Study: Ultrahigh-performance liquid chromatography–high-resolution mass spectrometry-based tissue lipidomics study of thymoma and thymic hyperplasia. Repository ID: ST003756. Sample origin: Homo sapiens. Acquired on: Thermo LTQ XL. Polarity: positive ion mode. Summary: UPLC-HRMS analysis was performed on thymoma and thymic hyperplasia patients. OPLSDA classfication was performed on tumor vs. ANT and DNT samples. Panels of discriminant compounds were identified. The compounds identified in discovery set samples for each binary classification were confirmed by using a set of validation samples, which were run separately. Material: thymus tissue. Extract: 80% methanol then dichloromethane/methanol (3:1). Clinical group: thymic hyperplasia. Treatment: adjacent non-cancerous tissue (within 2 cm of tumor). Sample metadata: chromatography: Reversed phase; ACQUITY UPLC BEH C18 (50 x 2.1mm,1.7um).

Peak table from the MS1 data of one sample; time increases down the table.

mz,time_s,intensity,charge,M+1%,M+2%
599.578,763,5.7e3,-,-,-
605.523,764,4.9e3,-,-,-
678.565,765,2.8e4,1,38,-
746.592,765,1.2e4,-,-,-
592.575,765,6.4e3,-,-,-
606.527,765,4.3e3,1,37,-
132.101,766,5.9e4,-,-,-
862.536,766,9.1e3,1,43,-
834.540,766,5.0e3,1,40,-
951.512,766,4.4e3,-,-,-
746.639,766,4.4e3,-,-,-
598.575,767,1.4e4,-,-,-
637.633,767,1.2e4,1,46,-
194.117,767,4.4e3,-,-,-
746.546,768,1.2e4,-,-,-
756.631,768,7.8e3,1,50,-
797.585,768,4.9e3,-,-,-
747.605,768,4.4e3,-,-,-
787.667,769,4.7e3,-,-,-
605.510,770,5.9e3,-,-,-
460.267,773,8.8e3,-,-,-
125.070,773,3.8e3,-,-,-
150.112,774,7.3e3,-,-,-
605.530,775,4.8e3,-,-,-
812.613,776,6.1e3,1,52,-
156.149,776,5.9e3,-,-,-
157.133,777,1.1e4,-,-,-
114.065,777,6.8e3,-,-,-
103.122,778,7.3e3,-,-,-
605.517,781,3.9e3,-,-,-
145.169,782,6.6e4,-,-,-
109.075,782,4.6e3,-,-,-
141.138,783,1.2e4,-,-,-
122.096,783,4.7e3,-,-,-
716.615,784,4.5e3,-,-,-
680.581,785,6.4e4,-,-,-
139.122,785,2.9e4,-,-,-
116.106,785,1.8e4,-,-,-
159.149,785,5.2e3,-,-,-
115.122,786,7.0e4,-,-,-
185.164,786,6.4e3,-,-,-
804.645,786,5.8e3,-,-,-
111.091,787,6.1e4,-,-,-
761.650,787,1.8e4,1,51,-
117.138,789,2.5e4,-,-,-
125.107,789,2.3e4,-,-,-
182.165,789,7.6e3,-,-,-
265.008,790,8.1e3,-,-,-
799.667,791,6.8e4,1,37,-
196.809,791,5.3e3,-,-,-
813.681,798,1.2e4,-,-,-
240.180,798,5.8e3,-,-,-
102.129,798,3.9e3,-,-,-
831.692,799,1.9e4,1,53,16
123.091,800,5.0e3,-,-,-
758.177,800,4.9e3,-,-,-
198.689,800,4.4e3,-,-,-
814.684,801,6.3e3,-,-,-
758.245,802,1.2e4,-,-,-
758.191,802,1.1e4,1,67,-
760.247,802,6.8e3,1,57,-
196.812,802,5.3e3,-,-,-
809.229,802,4.7e3,1,44,-
788.270,802,4.1e3,-,-,-
196.805,804,4.9e3,-,-,-
759.285,804,3.9e3,1,72,-
759.155,804,3.9e3,-,-,-
759.175,804,3.8e3,-,-,-
814.281,805,1.7e4,1,54,31
760.186,805,6.5e3,1,69,31
198.691,805,4.2e3,-,-,-
774.653,806,3.3e4,1,22,-
759.200,806,1.3e4,-,-,-
759.252,806,1.2e4,1,37,30
760.194,806,9.4e3,1,48,22
790.247,808,1.8e4,1,24,-
758.258,809,7.9e3,1,42,55
175.163,809,4.3e3,-,-,-
678.565,810,5.4e4,1,30,-
145.169,812,7.0e4,-,-,-
196.809,812,6.3e3,-,-,-
805.675,812,4.6e3,1,61,-
304.299,813,4.5e3,-,-,-
118.086,814,7.2e4,-,-,-
272.938,814,4.1e3,-,-,-
294.982,814,4.0e3,-,-,-
802.629,815,1.5e4,1,47,-
825.680,818,4.0e3,-,-,-
760.642,820,3.8e3,-,-,-
758.626,822,8.4e3,-,-,-
378.999,822,6.0e3,-,-,-
145.169,823,6.6e4,-,-,-
111.091,823,6.2e4,-,-,-
829.675,823,3.9e3,-,-,-
103.130,824,2.2e4,-,-,-
324.216,825,3.2e4,-,-,-
614.570,827,2.2e4,1,33,6
104.106,829,1.9e4,-,-,-
141.113,829,1.2e4,-,-,-
844.683,831,8.0e3,1,46,-
